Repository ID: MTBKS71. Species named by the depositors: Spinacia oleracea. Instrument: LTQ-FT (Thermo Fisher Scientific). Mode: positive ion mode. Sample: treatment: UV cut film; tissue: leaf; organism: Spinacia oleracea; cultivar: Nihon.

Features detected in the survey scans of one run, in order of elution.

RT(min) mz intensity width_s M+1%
52.73 956.634 1.0e4 24 54
52.73 425.288 8.3e3 26 -
52.76 308.001 3.0e4 21 -
52.76 552.870 1.2e4 23 -
52.76 469.355 9.6e3 32 -
52.76 394.911 8.5e3 30 -
52.76 502.611 8.2e3 17 -
52.79 612.210 8.0e3 30 33
52.82 873.776 8.3e3 26 -
52.85 308.001 3.0e4 48 14
52.85 561.838 1.7e4 227 58
52.85 1040.486 1.1e4 41 75
52.85 552.856 1.1e4 11 -
52.85 789.787 9.6e3 30 -
52.85 583.416 8.9e3 32 -
52.85 394.902 8.4e3 15 -
52.88 311.995 1.0e4 45 -
52.91 1123.622 2.2e4 264 -
52.91 614.309 1.1e4 13 -
52.91 691.093 1.1e4 11 -
52.91 806.580 9.3e3 15 42
52.94 792.565 2.9e4 19 53
52.94 691.101 1.4e4 11 -
52.94 614.315 1.3e4 15 -
52.94 552.883 1.1e4 8 -
52.94 789.822 1.0e4 11 -
52.94 502.622 8.3e3 8 -
52.98 1038.489 1.3e4 41 77
53.04 236.184 2.3e4 39 -
53.04 691.079 1.1e4 8 -
53.04 789.800 8.4e3 11 -
53.07 614.285 1.0e4 22 -
53.17 691.056 1.4e4 11 -
53.17 614.274 1.2e4 13 -
53.17 552.847 1.1e4 11 -
53.17 789.775 1.0e4 11 -
53.17 425.270 9.1e3 13 -
53.17 921.400 8.9e3 13 -
53.17 394.893 8.2e3 20 -
53.20 1105.679 8.4e3 13 -
53.26 691.039 1.0e4 16 -
53.29 540.948 1.6e4 68 -
53.32 1225.701 1.3e4 16 76
53.32 614.292 1.2e4 35 -
53.32 199.807 1.1e4 11 41
53.32 552.864 1.0e4 25 -
53.35 299.705 1.2e4 14 32
53.41 766.549 1.8e4 23 46
53.41 199.807 1.1e4 11 41
53.41 311.995 8.2e3 24 -
53.47 691.091 1.1e4 13 -
53.47 614.302 1.1e4 14 -
53.47 552.878 8.2e3 13 -
53.50 789.800 9.2e3 22 -
53.53 236.184 2.2e4 13 -
53.65 308.001 2.4e4 11 16
53.65 614.282 1.1e4 15 -
53.65 552.855 9.7e3 18 -
53.65 789.786 9.4e3 18 -
53.71 616.409 1.3e4 22 -
53.77 601.418 1.6e4 26 -
53.80 236.184 1.9e4 17 -
53.80 350.117 1.2e4 20 -
53.80 691.089 1.0e4 24 -
53.86 552.876 8.1e3 15 -
53.90 691.101 9.4e3 13 -
53.90 614.312 9.1e3 17 -
53.90 789.825 8.7e3 22 -
53.93 1231.878 8.4e3 35 -
53.99 394.900 8.6e3 27 -
53.99 541.282 8.2e3 25 -
54.02 584.419 1.6e4 39 -
54.02 565.406 1.5e4 39 -
54.02 350.117 1.1e4 9 -
54.05 691.047 9.9e3 11 -
54.11 614.282 1.3e4 21 -
54.11 789.787 9.8e3 21 -
54.15 309.998 2.2e4 36 18
54.21 691.086 1.1e4 8 -
54.21 614.301 9.7e3 14 -
54.24 236.184 2.0e4 39 13
54.24 540.948 1.5e4 30 -
54.28 797.520 1.7e4 24 -
54.28 813.493 9.6e3 22 58
54.35 1198.185 1.0e4 22 90
54.38 1383.815 2.8e4 25 92
54.38 309.998 2.3e4 10 -
54.38 862.607 1.8e4 21 52
54.38 1152.565 1.3e4 18 55
54.38 798.524 1.1e4 18 22
54.38 876.622 8.1e3 21 54
54.41 806.580 1.9e4 25 47
54.41 859.607 1.9e4 23 57
54.41 845.591 1.5e4 25 51
54.41 1150.569 9.5e3 23 85
54.45 691.063 9.4e3 19 -
54.73 1146.758 1.0e4 33 64
54.76 747.506 2.4e4 27 47
54.76 691.051 1.1e4 14 -
54.76 614.269 1.1e4 14 -
54.76 979.614 1.0e4 29 49
54.76 789.768 8.2e3 17 -
54.80 996.629 1.5e4 29 -
54.80 1265.196 1.3e4 27 77
54.80 993.630 1.2e4 29 55
54.80 909.560 1.1e4 25 50
54.80 940.602 8.9e3 31 62
54.83 932.546 9.9e3 22 23
54.83 552.860 9.2e3 29 -
54.83 1284.594 9.0e3 27 75
54.83 1258.671 8.7e3 25 57
54.90 236.184 2.0e4 16 -
54.90 1264.694 9.0e3 27 110
54.93 931.543 1.4e4 27 -
54.96 898.790 1.5e4 16 81
54.96 1251.296 8.8e3 10 43
55.00 789.767 8.7e3 20 -
55.03 691.050 9.8e3 18 -
55.06 691.063 2.9e4 12 -
55.06 614.280 2.8e4 16 -
55.06 203.098 2.6e4 7 -
55.06 691.082 2.3e4 12 -
55.06 614.297 2.2e4 12 -
55.06 552.871 2.0e4 12 -
55.06 502.597 1.7e4 6 -
55.06 381.036 1.7e4 5 -
55.06 539.600 1.6e4 10 -
55.06 789.806 1.6e4 16 -
55.06 269.800 1.5e4 16 -
55.06 460.714 1.5e4 6 -
55.06 502.612 1.5e4 9 -
55.06 425.288 1.4e4 18 -
55.06 394.910 1.4e4 14 -
55.06 394.896 1.3e4 14 -
55.06 921.439 1.3e4 12 -
55.06 614.270 1.3e4 9 -
55.06 460.708 1.2e4 14 -
55.06 425.273 1.1e4 14 -
55.06 460.726 1.1e4 16 -
55.06 215.843 1.1e4 10 -
55.06 378.030 1.1e4 10 -
55.06 359.727 1.1e4 12 -
55.06 382.030 1.1e4 9 -
55.06 270.305 1.0e4 6 -
55.06 826.413 9.8e3 8 115
55.06 834.909 9.3e3 6 -
55.06 215.840 8.7e3 8 -
55.06 215.845 8.7e3 9 -
55.06 327.702 8.4e3 7 -
55.06 189.017 8.3e3 5 -
55.06 368.585 8.3e3 20 -
55.06 405.212 8.1e3 10 46
55.08 1080.556 2.9e4 6 117
55.08 552.855 2.6e4 6 -
55.08 270.313 2.4e4 5 -
55.08 789.783 2.3e4 14 -
55.08 534.939 2.1e4 7 136
55.08 1114.558 2.0e4 7 120
55.08 625.277 2.0e4 8 -
55.08 921.408 1.8e4 14 -
55.08 405.708 1.8e4 8 -
55.08 615.405 1.8e4 8 -
55.08 1382.093 1.7e4 10 -
55.08 304.645 1.6e4 10 -
55.08 551.855 1.4e4 5 -
55.08 359.737 1.4e4 10 -
55.08 394.899 1.4e4 8 -
55.08 270.143 1.4e4 12 54
55.08 368.578 1.1e4 12 -
55.08 1081.552 1.1e4 8 -
55.08 215.841 1.1e4 8 -
55.08 539.578 1.1e4 10 -
55.08 269.803 1.1e4 10 -
55.08 607.267 1.0e4 10 -
55.08 179.868 1.0e4 8 -
55.08 269.805 1.0e4 10 -
55.08 608.274 9.8e3 8 -
55.08 368.573 9.7e3 12 -
55.08 552.847 9.7e3 38 -
55.08 269.798 9.5e3 7 -
55.08 359.732 9.2e3 14 -
55.08 1097.696 8.7e3 8 -
55.08 460.719 8.5e3 26 -
55.08 368.570 8.4e3 14 -
55.08 502.590 8.2e3 16 -
55.08 154.000 8.2e3 5 -
55.08 345.542 8.1e3 18 -
55.08 834.411 8.1e3 6 85
55.11 614.285 2.7e4 10 -
55.11 691.071 2.7e4 12 -
55.11 789.792 2.3e4 14 -
55.11 552.863 2.2e4 10 -
55.11 1450.816 1.8e4 5 76
55.11 502.604 1.8e4 12 -
55.11 394.904 1.8e4 8 -
55.11 425.281 1.7e4 8 -
55.11 921.420 1.5e4 20 -
55.11 570.327 1.1e4 14 -
55.11 609.300 1.0e4 16 38
55.11 1223.684 8.7e3 12 -
